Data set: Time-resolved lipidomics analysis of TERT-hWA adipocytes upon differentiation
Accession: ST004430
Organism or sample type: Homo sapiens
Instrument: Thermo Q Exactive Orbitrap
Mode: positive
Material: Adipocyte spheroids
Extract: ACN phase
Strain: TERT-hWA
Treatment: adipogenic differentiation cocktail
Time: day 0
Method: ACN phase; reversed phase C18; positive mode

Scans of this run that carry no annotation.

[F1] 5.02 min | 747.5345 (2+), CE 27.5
strong (>30%): 133.0862 177.1125
medium (5-30%): 117.0915 131.0705 221.1389
weak (<5%): 113.0601 124.0809 175.0970 199.1257 265.1654

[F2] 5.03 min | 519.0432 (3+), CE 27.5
strong (>30%): 133.0862 177.1125
medium (5-30%): 117.0913 124.0810 155.0990 199.1254 221.1384 299.0620 306.8528 944.2001

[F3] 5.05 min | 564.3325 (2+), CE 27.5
strong (>30%): 97.0064 216.9226 232.9083 292.8634 300.8951 360.8514 473.2331 529.2965
medium (5-30%): 89.0604 391.1911

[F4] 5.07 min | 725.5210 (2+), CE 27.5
strong (>30%): 133.0862 177.1125
medium (5-30%): 102.0681 117.0914 131.0706 146.0941 155.0993 199.1255 221.1387 335.1260

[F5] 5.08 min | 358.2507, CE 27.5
strong (>30%): 91.0547 149.0235 164.9207 222.8795
medium (5-30%): 97.0061 97.0091 215.0833 232.9086 250.1893 275.1411

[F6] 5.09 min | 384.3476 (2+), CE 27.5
strong (>30%): 66.4105 97.0076 321.3156 338.3424
medium (5-30%): 66.4182 95.0861 164.9206 180.8948 248.8820 303.3049

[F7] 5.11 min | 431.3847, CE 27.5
strong (>30%): 90.9773 158.9643 226.9517
medium (5-30%): 95.0861 97.0074 312.2986
weak (<5%): 83.0862 107.0859 175.1485 227.9552

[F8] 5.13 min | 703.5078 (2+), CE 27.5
strong (>30%): 133.0862 177.1124
medium (5-30%): 97.1016 117.0914 131.0706 149.1175 155.0995 199.1254 221.1386 226.9518

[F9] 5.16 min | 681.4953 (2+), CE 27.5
strong (>30%): 133.0862 177.1124
medium (5-30%): 97.1018 117.0914 124.0809 131.0705 149.1175 155.0990 199.1254 221.1387

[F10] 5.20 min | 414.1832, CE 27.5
strong (>30%): 301.1413 302.1448
medium (5-30%): 80.9485 90.9773 97.0080 102.1282 171.0055 172.0087 189.0161 190.0193

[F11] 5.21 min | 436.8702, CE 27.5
strong (>30%): 71.0863 149.0236 167.0341 232.9082
medium (5-30%): 57.0708 150.0270 164.9207 168.0375 191.0706 209.0812

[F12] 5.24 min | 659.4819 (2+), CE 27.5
strong (>30%): 133.0862 177.1124
medium (5-30%): 97.1017 102.0682 117.0914 131.0705 149.1175 155.0992 199.1256 221.1387

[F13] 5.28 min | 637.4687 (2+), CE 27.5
strong (>30%): 89.0603 133.0862 177.1124
medium (5-30%): 102.0681 117.0914 124.0810 131.0706 149.1176 199.1255 221.1386

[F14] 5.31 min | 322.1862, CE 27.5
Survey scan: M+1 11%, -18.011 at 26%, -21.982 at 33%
strong (>30%): 57.0707 61.0910 89.0602 97.0083 143.0701 187.0966 201.2308 299.0612 301.7100 310.1746

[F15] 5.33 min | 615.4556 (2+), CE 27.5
strong (>30%): 89.0603 133.0862 177.1125
medium (5-30%): 85.1018 87.0447 97.1017 117.0914 149.1175 199.1258 221.1389

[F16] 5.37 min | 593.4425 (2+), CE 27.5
strong (>30%): 89.0603 133.0862 177.1124
medium (5-30%): 85.1017 87.0447 97.0068 102.0681 124.0808 149.1174 221.1387

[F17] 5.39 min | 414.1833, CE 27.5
strong (>30%): 189.0161 301.1414 302.1447
medium (5-30%): 80.9484 90.9773 97.0064 171.0056 172.0088 190.0195 327.0783

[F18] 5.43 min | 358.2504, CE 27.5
strong (>30%): 91.0548 149.0238 164.9208 215.0833 222.8794
medium (5-30%): 90.9773 96.9223 97.0077 232.9077 275.1412

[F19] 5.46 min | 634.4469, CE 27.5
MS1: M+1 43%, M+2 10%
strong (>30%): 158.9643 226.9517 543.3844 571.3795
medium (5-30%): 90.9772 97.0078 233.1537 473.3047 515.3184
weak (<5%): 459.2516

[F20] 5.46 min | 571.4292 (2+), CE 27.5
strong (>30%): 89.0603 133.0862 543.3843
medium (5-30%): 85.1019 87.0447 177.1124 233.1541 459.2540 473.3054 515.3166

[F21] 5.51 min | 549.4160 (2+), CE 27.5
strong (>30%): 89.0604 133.0862 177.1125
medium (5-30%): 85.1019 87.0448 117.0914 124.0809 149.1175 155.0992 221.1388

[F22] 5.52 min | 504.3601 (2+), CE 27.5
strong (>30%): 232.9082 300.8957 347.1770 403.2401
medium (5-30%): 96.9224 97.0058 164.9207 368.8835 459.3022 463.2973

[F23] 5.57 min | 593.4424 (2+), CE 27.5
strong (>30%): 89.0604 133.0862
medium (5-30%): 85.1018 87.0447 97.0080 107.0706 131.0704 149.1173 177.1122 221.1389

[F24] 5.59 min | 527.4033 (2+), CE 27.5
strong (>30%): 89.0603 133.0862 177.1124
medium (5-30%): 85.1018 87.0448 117.0915 124.0810 149.1174 155.0992 221.1385

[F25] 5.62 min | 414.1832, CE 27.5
strong (>30%): 189.0161 301.1414 302.1447
medium (5-30%): 90.9772 97.0065 102.1282 171.0055 172.0089 190.0195 327.0783

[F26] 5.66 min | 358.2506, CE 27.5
strong (>30%): 91.0549 164.9209 222.8795
medium (5-30%): 67.9088 97.0069 149.0235 215.0838 232.9083 271.1461 275.1406

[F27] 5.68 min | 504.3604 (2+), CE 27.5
strong (>30%): 232.9081 300.8956 347.1775 403.2402
medium (5-30%): 164.9208 291.1152 407.2355 459.3026 463.2984 519.3605

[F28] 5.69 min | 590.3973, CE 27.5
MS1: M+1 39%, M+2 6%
strong (>30%): 363.1725 419.2353 489.2775
medium (5-30%): 97.0058 307.1089 423.2311 433.2161 475.2978 479.2921 545.3379

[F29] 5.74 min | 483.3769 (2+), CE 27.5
strong (>30%): 89.0603 133.0862 177.1125
medium (5-30%): 71.0863 85.1019 87.0448 149.1175 221.1389 283.1752 284.1795

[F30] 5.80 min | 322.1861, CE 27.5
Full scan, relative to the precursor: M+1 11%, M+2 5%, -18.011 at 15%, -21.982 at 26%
strong (>30%): 89.0604 97.0053 97.0080 128.9539 133.8851 174.0073 187.0970 203.0912 227.8576 299.0615

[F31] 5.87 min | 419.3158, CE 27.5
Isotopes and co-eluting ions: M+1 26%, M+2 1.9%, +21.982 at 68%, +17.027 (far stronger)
strong (>30%): 57.0707 71.0863 85.1018 149.0236
medium (5-30%): 97.0071 167.0341 191.0706 209.0811
weak (<5%): 164.9208 251.0467

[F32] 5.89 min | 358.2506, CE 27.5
strong (>30%): 91.0549 149.0237 164.9208 215.0836 222.8793
medium (5-30%): 97.0068 159.0215 232.9081 275.1405 353.8068

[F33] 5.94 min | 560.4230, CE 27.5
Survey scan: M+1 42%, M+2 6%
strong (>30%): 102.1283
medium (5-30%): 60.0816 97.0064
weak (<5%): 63.0735 70.9872 136.8435 220.9348 221.0411 288.9226 541.5828

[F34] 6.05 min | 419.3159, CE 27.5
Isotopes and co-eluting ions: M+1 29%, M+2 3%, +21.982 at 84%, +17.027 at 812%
strong (>30%): 57.0708 71.0863 85.1019 149.0236
medium (5-30%): 167.0341 191.0705 209.0811
weak (<5%): 97.0066 164.9209 307.1098

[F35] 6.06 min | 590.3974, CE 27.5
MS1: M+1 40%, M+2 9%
strong (>30%): 363.1723 419.2348 489.2770
medium (5-30%): 97.0061 307.1097 423.2300 433.2145 475.2975 479.2928 545.3400

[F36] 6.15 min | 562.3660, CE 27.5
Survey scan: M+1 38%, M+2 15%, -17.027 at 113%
strong (>30%): 97.0082 222.8798 232.9082 290.8675 300.8962 363.1726 419.2348
medium (5-30%): 102.1283 433.2136 489.2780

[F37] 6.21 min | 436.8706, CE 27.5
strong (>30%): 71.0863 149.0236 164.9209 232.9083
medium (5-30%): 57.0708 96.9223 150.0270 167.0342 191.0705 209.0812

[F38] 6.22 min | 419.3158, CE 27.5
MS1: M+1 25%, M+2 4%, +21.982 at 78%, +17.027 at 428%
strong (>30%): 57.0707 71.0863 85.1018 149.0235
medium (5-30%): 167.0342 191.0706 209.0810
weak (<5%): 127.1484 164.9209 307.1098

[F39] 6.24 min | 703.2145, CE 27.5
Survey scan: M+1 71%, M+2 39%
strong (>30%): 226.9518 355.0701 356.0707
medium (5-30%): 66.0023 91.0580 158.9641 223.0642 299.0621 359.0287 360.0285

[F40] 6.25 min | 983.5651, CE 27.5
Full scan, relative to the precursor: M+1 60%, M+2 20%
strong (>30%): 983.5641
medium (5-30%): 90.9773 97.0077 226.9522
weak (<5%): 80.9484 158.9642 516.0352 654.0406 687.8719 953.8133

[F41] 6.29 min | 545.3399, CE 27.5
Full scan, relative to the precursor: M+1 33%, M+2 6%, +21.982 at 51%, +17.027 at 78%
strong (>30%): 307.1099 363.1723
medium (5-30%): 251.0468 419.2350 423.2301 433.2139 479.2925
weak (<5%): 57.0707 97.0089 489.2762

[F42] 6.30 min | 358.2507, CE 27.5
strong (>30%): 91.0549 164.9208 222.8793
medium (5-30%): 97.0065 149.0236 159.0209 209.0805 215.0836 232.9086 275.1409

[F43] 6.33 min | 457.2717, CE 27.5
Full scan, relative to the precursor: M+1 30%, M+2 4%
strong (>30%): 97.0078 457.2768
medium (5-30%): 77.9663 80.9486 90.9772 158.9646 190.9640 226.7927 231.7330 429.3863

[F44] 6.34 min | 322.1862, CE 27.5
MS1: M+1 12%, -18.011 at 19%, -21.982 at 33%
strong (>30%): 65.9059 97.0071
medium (5-30%): 85.9854 107.9463 128.9538 157.0498 170.9206 187.0967 309.8726 310.9922

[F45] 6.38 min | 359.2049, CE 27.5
strong (>30%): 164.9207 222.8793
medium (5-30%): 73.0292 96.9223 97.0076 232.9079 341.2124
weak (<5%): 71.0863 123.8576 229.9107

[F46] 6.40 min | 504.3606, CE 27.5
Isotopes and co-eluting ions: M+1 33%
strong (>30%): 232.9081 347.1773 403.2401
medium (5-30%): 97.0071 164.9205 291.1146 300.8957 407.2353 459.3022 463.2982

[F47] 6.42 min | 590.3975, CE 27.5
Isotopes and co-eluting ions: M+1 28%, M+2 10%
strong (>30%): 363.1723 419.2354 489.2770
medium (5-30%): 97.0056 97.0086 307.1088 423.2289 433.2147 475.2964 545.3389

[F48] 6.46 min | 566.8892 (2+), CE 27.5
strong (>30%): 226.9517
medium (5-30%): 90.9771 158.9642
weak (<5%): 362.8657 362.9263

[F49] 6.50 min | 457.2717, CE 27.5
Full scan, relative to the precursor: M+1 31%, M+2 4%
strong (>30%): 97.0076 457.2776
medium (5-30%): 90.9773 138.8372 164.9209 217.2725 312.8780 355.0970

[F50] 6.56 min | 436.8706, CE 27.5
strong (>30%): 149.0236 150.0268 164.9208 167.0341 232.9082
medium (5-30%): 57.0707 71.0863 191.0704 209.0814 300.8960

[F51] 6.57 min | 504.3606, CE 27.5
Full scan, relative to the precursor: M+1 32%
strong (>30%): 232.9082 300.8954 347.1774 364.1754 391.2039 392.2072 448.2694
medium (5-30%): 164.9207 403.2402 407.2349

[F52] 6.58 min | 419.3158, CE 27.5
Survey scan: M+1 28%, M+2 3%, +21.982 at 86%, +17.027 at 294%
strong (>30%): 57.0707 71.0863 85.1018 149.0236
medium (5-30%): 167.0340 191.0705 209.0812
weak (<5%): 97.0071 164.9209 307.1101

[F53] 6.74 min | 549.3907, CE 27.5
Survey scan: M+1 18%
strong (>30%): 97.0057 216.9236 218.9196 391.2035 392.2078 448.2703
medium (5-30%): 226.9516 284.7448 364.1772 434.5191

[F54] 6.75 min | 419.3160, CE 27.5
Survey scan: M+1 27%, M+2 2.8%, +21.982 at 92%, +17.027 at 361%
strong (>30%): 57.0708 71.0863 85.1019 149.0236
medium (5-30%): 97.0069 167.0341 191.0708 209.0810
weak (<5%): 164.9210 419.3116

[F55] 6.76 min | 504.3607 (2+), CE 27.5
strong (>30%): 232.9081 300.8956 347.1773 392.2069 403.2403
medium (5-30%): 97.0073 391.2031 407.2350 448.2703 463.2980

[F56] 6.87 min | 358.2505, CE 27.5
strong (>30%): 91.0548 97.0071 149.0237 164.9208 215.0831 222.8795
medium (5-30%): 209.0810 232.9081 271.1467 275.1398

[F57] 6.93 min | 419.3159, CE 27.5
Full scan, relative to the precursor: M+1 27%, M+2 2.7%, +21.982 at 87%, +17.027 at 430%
strong (>30%): 57.0708 71.0863 85.1019 149.0236
medium (5-30%): 164.9211 167.0343 191.0707 209.0812
weak (<5%): 97.0058 97.0089

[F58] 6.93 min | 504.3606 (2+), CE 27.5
strong (>30%): 232.9081 300.8954 347.1773 403.2401
medium (5-30%): 164.9206 368.8836 407.2354 459.3043 463.2982 519.3602

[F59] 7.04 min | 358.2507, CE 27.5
strong (>30%): 91.0549 97.0086 149.0235 164.9208 222.8792
medium (5-30%): 97.0053 159.0208 215.0835 232.9084 275.1406

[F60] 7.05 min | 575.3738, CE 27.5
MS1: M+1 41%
strong (>30%): 501.3008
medium (5-30%): 65.9074 97.0075 445.2388 473.3044
weak (<5%): 65.9055 218.9205 297.1475 501.2630 501.3391
